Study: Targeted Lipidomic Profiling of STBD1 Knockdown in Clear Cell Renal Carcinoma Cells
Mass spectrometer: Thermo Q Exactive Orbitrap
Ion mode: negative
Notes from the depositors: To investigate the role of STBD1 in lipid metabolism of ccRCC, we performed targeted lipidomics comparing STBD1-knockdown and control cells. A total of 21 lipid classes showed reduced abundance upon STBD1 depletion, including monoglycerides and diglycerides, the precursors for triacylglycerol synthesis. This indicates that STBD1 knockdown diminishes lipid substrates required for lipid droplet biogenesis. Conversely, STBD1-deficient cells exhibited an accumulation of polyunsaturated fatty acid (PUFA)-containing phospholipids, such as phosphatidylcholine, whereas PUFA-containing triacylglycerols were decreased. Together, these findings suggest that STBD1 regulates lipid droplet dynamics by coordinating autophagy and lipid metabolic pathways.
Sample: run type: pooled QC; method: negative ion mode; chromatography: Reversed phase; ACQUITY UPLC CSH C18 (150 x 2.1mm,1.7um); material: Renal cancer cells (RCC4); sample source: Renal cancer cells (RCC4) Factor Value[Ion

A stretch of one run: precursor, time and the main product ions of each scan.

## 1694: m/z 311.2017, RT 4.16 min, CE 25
146.9603:132 149.0962:75 174.9554:999 230.2834:59 311.1996:527

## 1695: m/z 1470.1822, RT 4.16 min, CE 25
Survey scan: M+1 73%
90.0921:63 134.9924:57 138.9325:53 176.1090:69 283.2641:999 464.1238:79 723.5995:544 724.5925:81

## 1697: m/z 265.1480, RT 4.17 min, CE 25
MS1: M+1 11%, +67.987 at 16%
78.9572:46 91.0510:48 96.9584:68 219.8449:75 238.9819:53 265.1476:999

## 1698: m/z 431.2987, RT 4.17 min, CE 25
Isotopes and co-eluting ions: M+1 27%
84.6281:438 87.3572:421 88.4911:447 91.7951:527 97.4795:999 105.8269:440 109.0167:435 115.9195:424 210.5879:599

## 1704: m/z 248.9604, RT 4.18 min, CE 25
112.9844:999

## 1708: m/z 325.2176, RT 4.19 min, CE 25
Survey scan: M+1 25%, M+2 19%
75.9604:79 108.0686:86 126.1223:86 175.1667:77 181.0614:75 325.2174:999

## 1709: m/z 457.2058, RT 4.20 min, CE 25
99.9241:138 100.9323:301 115.9195:999 116.9269:142 172.9541:116 174.9548:76 205.1094:43 283.2647:102 420.0105:47

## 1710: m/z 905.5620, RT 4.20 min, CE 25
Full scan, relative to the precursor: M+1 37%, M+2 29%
81.9122:204 88.9465:202 100.9318:361 112.9841:210 115.9195:999 143.8161:226 158.9746:798 167.1173:207 400.7148:230 493.1068:201 497.6992:199 580.9606:394 604.0085:218 866.3452:205

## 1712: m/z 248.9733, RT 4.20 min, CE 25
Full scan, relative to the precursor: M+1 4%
112.9843:13 248.9732:999

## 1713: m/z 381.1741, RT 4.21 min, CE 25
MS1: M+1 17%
99.9238:99 115.9191:70 116.9273:282 184.0414:33 244.8971:39 323.6802:27 337.1844:39 381.1742:999

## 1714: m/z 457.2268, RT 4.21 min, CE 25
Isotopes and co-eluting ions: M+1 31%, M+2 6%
99.9239:132 100.9322:394 115.9195:999 116.9269:140 164.1460:43 167.0605:44 172.9542:210 174.9553:59 265.2166:42 283.2643:123

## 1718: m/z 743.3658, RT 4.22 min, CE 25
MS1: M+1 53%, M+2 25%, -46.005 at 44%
96.0474:115 112.9845:117 120.8742:116 159.0835:999 166.0758:149 296.3610:155 478.8438:143 703.8832:150

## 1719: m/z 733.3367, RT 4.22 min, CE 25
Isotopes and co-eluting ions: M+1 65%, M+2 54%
97.4789:999 140.0840:838 268.0114:831 642.5425:953

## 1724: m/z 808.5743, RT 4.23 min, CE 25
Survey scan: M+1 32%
76.0995:439 88.0339:383 197.2409:388 246.9553:453 283.2651:999 440.1824:457 783.2049:540

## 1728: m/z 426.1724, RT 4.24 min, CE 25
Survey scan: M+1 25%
84.0462:661 85.9140:571 99.9240:854 115.9189:999 381.1754:898 396.2548:728

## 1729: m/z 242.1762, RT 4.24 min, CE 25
143.9090:139 146.9601:235 147.9125:109 174.9555:999 181.1598:200 242.1761:887

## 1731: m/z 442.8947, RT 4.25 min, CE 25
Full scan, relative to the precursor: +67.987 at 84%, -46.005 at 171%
80.1586:269 86.8099:256 102.9551:999 103.3652:272

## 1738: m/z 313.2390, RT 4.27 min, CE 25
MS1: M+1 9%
75.0066:999 102.0949:263 114.9349:482 176.9105:366 203.9606:385 248.9740:399 313.2405:701

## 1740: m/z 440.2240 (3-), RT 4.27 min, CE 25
90.9367:198 97.4814:287 148.9330:209 200.4888:238 235.9249:289 340.4596:255 428.6664:253 440.2243:999 1065.7834:275 1162.6256:248

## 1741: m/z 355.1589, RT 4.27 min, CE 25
81.1734:209 85.7464:238 97.4756:247 116.9275:457 216.4930:249 341.2238:247 355.1581:999

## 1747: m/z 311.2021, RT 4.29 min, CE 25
88.0276:49 91.8821:57 146.9609:85 174.9554:999 311.1993:628

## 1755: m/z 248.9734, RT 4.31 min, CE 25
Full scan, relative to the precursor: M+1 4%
112.9845:10 248.9732:999

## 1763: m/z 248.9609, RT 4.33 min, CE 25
112.9845:999

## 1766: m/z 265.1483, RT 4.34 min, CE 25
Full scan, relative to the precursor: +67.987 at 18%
76.0921:125 96.9583:157 158.9058:114 219.8453:193 265.1485:999

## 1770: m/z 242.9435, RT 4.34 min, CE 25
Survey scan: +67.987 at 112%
146.9602:297 174.9553:999 225.1490:89

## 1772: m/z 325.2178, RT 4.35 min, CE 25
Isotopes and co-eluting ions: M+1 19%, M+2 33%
79.5104:156 97.4769:202 107.3371:146 121.2253:150 130.4339:155 141.8687:137 174.9562:148 236.5186:142 325.2184:999

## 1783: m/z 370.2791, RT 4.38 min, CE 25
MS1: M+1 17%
130.9588:866 153.0698:870 277.2449:801 298.1394:999 312.8312:797

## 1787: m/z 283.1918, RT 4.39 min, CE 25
97.4780:628 149.7587:557 283.1939:999

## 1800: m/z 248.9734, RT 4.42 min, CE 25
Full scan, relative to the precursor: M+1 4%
112.9843:9 248.9732:999

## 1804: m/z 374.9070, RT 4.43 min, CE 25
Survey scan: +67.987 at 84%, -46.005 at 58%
75.2651:300 85.6022:283 94.9168:317 101.3591:311 102.9551:999 175.7356:336 200.5718:274 308.2746:314

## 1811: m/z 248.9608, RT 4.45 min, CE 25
112.9844:999

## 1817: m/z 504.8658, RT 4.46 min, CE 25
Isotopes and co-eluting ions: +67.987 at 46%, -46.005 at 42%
76.4793:683 97.4782:999 232.9172:735

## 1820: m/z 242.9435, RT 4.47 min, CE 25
146.9600:277 174.9553:999 225.1503:105 239.1260:48

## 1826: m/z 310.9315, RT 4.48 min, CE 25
97.4785:168 126.5470:62 149.0964:84 150.4009:67 174.9553:999 197.4819:66 204.5526:68 206.4716:61

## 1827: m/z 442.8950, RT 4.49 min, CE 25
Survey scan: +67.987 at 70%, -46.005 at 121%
102.9551:999 233.2207:335 238.9302:339 276.2088:387 279.1449:339 306.8662:348

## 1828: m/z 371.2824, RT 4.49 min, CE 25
90.1213:964 116.0296:999 218.0743:868 262.0093:985

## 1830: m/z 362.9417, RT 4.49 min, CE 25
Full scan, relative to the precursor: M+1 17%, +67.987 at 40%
77.4166:238 97.4744:260 97.4801:706 149.6753:226 153.3314:234 158.9771:999 179.3459:214 226.9668:339 275.6846:254

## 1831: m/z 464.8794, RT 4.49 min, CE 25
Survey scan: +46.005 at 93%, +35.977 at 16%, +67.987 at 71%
231.1250:999 242.8566:927 246.3033:822 246.7771:948 270.2026:895

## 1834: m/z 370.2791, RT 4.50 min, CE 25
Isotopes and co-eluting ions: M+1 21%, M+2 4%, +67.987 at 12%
165.0694:999 177.7950:939 185.1597:908 195.0674:986 267.2017:979

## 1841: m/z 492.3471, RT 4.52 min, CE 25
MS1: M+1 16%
78.9574:115 196.0372:139 208.7542:111 262.0455:114 276.1320:106 292.1122:103 438.7794:131 492.3451:999

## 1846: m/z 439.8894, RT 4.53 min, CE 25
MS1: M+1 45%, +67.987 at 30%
90.1117:776 235.9278:999 274.9635:776 280.2815:617 281.1260:777

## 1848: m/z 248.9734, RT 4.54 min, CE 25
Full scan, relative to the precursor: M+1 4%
112.9843:11 248.9732:999

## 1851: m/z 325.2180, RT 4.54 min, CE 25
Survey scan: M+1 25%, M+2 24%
97.4776:219 108.1814:139 144.8007:115 180.1500:134 278.3038:132 280.4203:121 325.2172:999

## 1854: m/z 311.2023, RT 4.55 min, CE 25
174.9553:999 229.2022:55

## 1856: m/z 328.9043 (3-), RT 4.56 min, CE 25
81.3289:324 90.9314:402 103.5858:331 116.8010:306 137.9746:321 146.9223:999 192.9285:699 260.8840:386 337.9154:354 483.8583:368 517.6028:337 683.9825:374 784.7172:350 840.1806:388

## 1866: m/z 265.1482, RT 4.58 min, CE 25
115.8805:125 219.8458:143 265.1481:999

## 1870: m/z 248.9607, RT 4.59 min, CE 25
112.9844:999

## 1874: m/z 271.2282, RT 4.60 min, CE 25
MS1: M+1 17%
85.0594:116 193.8846:107 271.2278:999

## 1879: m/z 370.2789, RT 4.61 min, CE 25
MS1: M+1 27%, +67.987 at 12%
78.5142:275 97.4782:999 105.1212:238 129.9766:240 165.7315:272 252.3626:337 329.0023:260

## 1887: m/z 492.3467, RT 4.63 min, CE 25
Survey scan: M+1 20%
97.4796:297 137.1988:95 168.9135:97 196.0376:211 492.3457:999

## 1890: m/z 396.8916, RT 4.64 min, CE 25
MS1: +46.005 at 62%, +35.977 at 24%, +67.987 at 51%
76.7664:309 89.7090:328 97.4763:604 111.5025:307 146.9224:999 156.4456:420 156.4604:299 182.3404:367 192.9287:755 342.1154:311

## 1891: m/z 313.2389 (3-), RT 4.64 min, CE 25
75.0067:999 95.8467:236 97.4775:744 97.4838:217 110.6669:258 128.1498:245 241.8291:228 244.8977:448 313.2396:850 319.5277:273 360.9391:279 491.5466:268 541.1483:266

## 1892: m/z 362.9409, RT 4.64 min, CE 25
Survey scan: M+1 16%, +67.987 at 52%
81.0473:221 97.4783:365 99.3363:278 127.0337:215 158.9772:999 170.5467:223

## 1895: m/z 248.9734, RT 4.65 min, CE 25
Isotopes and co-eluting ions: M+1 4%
112.9845:8 248.9732:999

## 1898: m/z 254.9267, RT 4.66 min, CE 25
153.1953:108 186.9399:999

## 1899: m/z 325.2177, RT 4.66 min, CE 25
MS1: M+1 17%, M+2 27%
97.4757:164 97.4813:178 122.2985:135 133.7984:140 157.1650:143 223.7279:127 256.1708:159 325.2178:999

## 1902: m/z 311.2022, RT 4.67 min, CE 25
146.9599:135 174.9553:999 275.0267:62

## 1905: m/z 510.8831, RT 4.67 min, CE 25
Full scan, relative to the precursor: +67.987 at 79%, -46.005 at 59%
76.2553:830 80.8243:773 97.4769:965 118.1604:793 180.5081:802 274.9895:999

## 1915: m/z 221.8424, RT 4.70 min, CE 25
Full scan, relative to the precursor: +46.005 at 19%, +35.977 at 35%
138.0178:81 161.8931:73 175.0888:77 189.8885:85 221.8424:999

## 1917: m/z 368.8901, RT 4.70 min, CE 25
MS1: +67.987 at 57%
87.4718:274 97.4802:414 149.5769:281 164.9265:999 174.9559:460 225.0567:250

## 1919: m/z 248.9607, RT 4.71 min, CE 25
112.9844:999

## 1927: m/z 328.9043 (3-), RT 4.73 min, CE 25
87.8212:234 90.9310:331 97.4785:340 102.9318:343 141.7816:263 145.4643:264 146.9225:999 149.1733:324 161.0351:278 192.9287:555 215.1051:304 284.8178:267 333.9652:280 340.9964:274

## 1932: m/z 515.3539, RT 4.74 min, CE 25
140.9411:113 174.9550:581 203.8169:87 242.9428:145 310.2486:99 339.2346:101 481.4750:120 515.3530:999

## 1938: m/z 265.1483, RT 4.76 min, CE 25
96.9583:85 164.1413:111 208.1768:84 219.8455:127 222.9309:97 265.1477:999

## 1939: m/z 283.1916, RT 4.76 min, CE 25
107.0485:259 182.1323:255 283.1921:999

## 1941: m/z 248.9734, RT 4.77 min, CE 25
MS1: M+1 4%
112.9844:11 248.9732:999

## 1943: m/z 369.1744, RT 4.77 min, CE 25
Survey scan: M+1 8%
99.9240:89 116.9273:195 164.9264:411 174.9556:203 232.9137:157 369.1736:999

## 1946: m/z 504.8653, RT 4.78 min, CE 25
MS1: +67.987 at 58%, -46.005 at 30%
78.1614:550 85.4962:608 97.4804:999 125.8514:568 171.4264:631

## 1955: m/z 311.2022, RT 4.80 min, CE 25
100.9521:58 108.0917:61 146.9601:152 174.9555:999 247.0442:60 311.1985:598

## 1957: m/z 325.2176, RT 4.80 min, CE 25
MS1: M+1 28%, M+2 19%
77.2408:158 86.8429:160 97.4798:507 104.8823:167 105.5042:194 129.3716:161 173.6014:156 279.8569:262 325.2168:999

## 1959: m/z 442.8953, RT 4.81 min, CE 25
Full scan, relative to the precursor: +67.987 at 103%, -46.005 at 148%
97.4780:515 101.5094:337 102.9553:999 153.8544:317 202.5146:320 206.1839:381

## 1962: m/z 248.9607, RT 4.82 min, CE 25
112.9844:999

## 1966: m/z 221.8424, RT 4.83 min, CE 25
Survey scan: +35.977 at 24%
76.0021:72 113.0598:95 162.0885:83 162.8382:138 189.8882:100 221.8418:999

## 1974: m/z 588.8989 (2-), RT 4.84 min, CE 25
93.9029:293 97.4772:576 112.9843:398 144.3047:327 153.2051:302 181.9290:290 200.0696:380 248.9602:999 576.7286:338 890.2897:363

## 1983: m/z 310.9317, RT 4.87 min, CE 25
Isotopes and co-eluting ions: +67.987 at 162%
146.9605:91 174.9554:999 284.8721:48

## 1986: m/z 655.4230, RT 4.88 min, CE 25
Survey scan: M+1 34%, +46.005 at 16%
82.2025:392 97.4768:680 110.2156:377 277.1779:513 437.2525:702 655.4195:999

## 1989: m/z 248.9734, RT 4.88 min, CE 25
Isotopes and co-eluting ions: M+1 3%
112.9844:13 248.9732:999

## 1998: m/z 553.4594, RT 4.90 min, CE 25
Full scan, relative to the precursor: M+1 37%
97.4778:999 100.1319:667 304.5443:727 377.4955:623

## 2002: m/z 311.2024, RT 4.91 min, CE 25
123.0418:54 146.9607:122 174.9556:999 311.1986:552

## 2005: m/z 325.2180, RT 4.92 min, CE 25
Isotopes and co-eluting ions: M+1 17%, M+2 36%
97.4762:509 191.9580:158 238.7554:154 325.2169:999

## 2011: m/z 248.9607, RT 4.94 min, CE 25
112.9844:999

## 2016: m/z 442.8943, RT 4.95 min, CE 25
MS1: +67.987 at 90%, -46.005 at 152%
102.9550:999 172.0993:285 197.1703:273 221.9580:322 312.6940:294 324.0360:339 334.8264:363 413.4446:298 424.3641:290

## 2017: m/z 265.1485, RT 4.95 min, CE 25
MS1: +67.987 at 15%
75.1111:91 83.2079:86 145.1108:92 265.1482:999

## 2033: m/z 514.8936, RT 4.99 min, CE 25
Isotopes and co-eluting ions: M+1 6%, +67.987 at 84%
114.0164:153 119.0487:159 123.0161:176 128.1386:191 145.0913:199 174.9553:999 242.9434:566

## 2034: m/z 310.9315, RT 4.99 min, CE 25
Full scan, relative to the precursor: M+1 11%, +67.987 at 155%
130.8267:42 149.0965:103 174.9553:999

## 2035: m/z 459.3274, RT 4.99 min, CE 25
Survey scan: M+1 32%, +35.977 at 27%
78.3335:53 97.4786:133 107.7971:71 174.9551:70 175.4579:55 201.3746:54 254.9260:64 459.3277:999

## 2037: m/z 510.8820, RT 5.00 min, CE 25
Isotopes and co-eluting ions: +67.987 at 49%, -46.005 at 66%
102.9553:999 238.9311:423 259.2306:549 377.3621:486 433.7007:444 503.3490:413

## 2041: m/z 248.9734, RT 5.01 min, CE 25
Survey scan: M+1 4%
112.9843:10 248.9731:999

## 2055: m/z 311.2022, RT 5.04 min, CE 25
139.1630:67 146.9605:93 174.9554:999 203.9853:77 297.2173:81 311.1977:559

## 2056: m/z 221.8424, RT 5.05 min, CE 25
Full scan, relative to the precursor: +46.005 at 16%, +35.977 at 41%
151.9000:62 162.8389:73 221.8420:999

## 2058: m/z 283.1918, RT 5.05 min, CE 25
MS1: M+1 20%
78.9570:212 92.0806:183 283.1942:999
